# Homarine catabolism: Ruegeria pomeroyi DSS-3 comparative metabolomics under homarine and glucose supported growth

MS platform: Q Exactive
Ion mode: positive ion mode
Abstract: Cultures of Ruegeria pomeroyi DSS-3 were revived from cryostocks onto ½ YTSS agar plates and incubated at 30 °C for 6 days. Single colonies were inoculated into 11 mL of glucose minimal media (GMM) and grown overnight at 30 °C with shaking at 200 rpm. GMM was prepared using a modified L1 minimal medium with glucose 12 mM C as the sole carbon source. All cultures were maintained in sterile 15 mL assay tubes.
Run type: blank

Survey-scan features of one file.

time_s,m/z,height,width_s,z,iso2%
1483,126.078,2.0e4,5,-,-
1483,221.023,1.9e4,11,-,-
1483,102.068,1.7e4,21,-,-
1483,183.102,1.6e4,10,-,-
1484,172.958,3.8e4,27,-,-
1484,215.018,1.5e4,5,-,-
1485,88.040,3.7e4,22,-,-
1485,155.107,2.9e4,49,-,-
1485,159.008,2.8e4,49,-,-
1485,127.075,2.6e4,7,-,-
1485,104.908,2.3e4,28,-,-
1485,86.097,2.0e4,18,-,-
1486,142.004,4.3e4,15,-,-
1486,84.012,3.6e4,47,-,-
1486,198.185,3.1e4,22,-,-
1486,123.117,2.1e4,14,-,-
1486,219.983,1.9e4,5,-,-
1487,61.051,3.0e4,10,-,-
1487,105.045,2.5e4,17,-,-
1487,107.086,2.3e4,6,-,-
1487,244.934,2.0e4,12,-,-
1487,138.055,2.0e4,8,-,-
1487,117.030,1.6e4,8,-,-
1488,92.071,2.7e4,12,-,-
1488,89.060,2.1e4,8,-,-
1489,252.144,3.2e4,15,-,-
1489,226.180,3.0e4,13,-,-
1489,86.073,3.1e4,6,-,-
1489,75.058,2.9e4,6,-,-
1489,199.169,2.8e4,9,-,-
1490,143.048,1.0e5,13,-,-
1490,61.051,3.4e4,6,-,-
1490,97.008,2.5e4,17,-,-
1490,277.098,2.5e4,5,-,-
1490,231.983,2.2e4,14,-,-
1490,185.117,1.9e4,10,-,-
1490,198.008,1.7e4,10,-,-
1491,98.060,8.9e4,28,-,-
1491,159.076,3.6e4,20,-,-
1491,89.035,3.5e4,14,-,-
1491,125.096,3.1e4,7,-,-
1491,76.065,2.5e4,19,-,-
1491,113.035,2.3e4,14,-,-
1491,123.092,1.8e4,6,-,-
1495,158.081,2.5e4,7,-,-
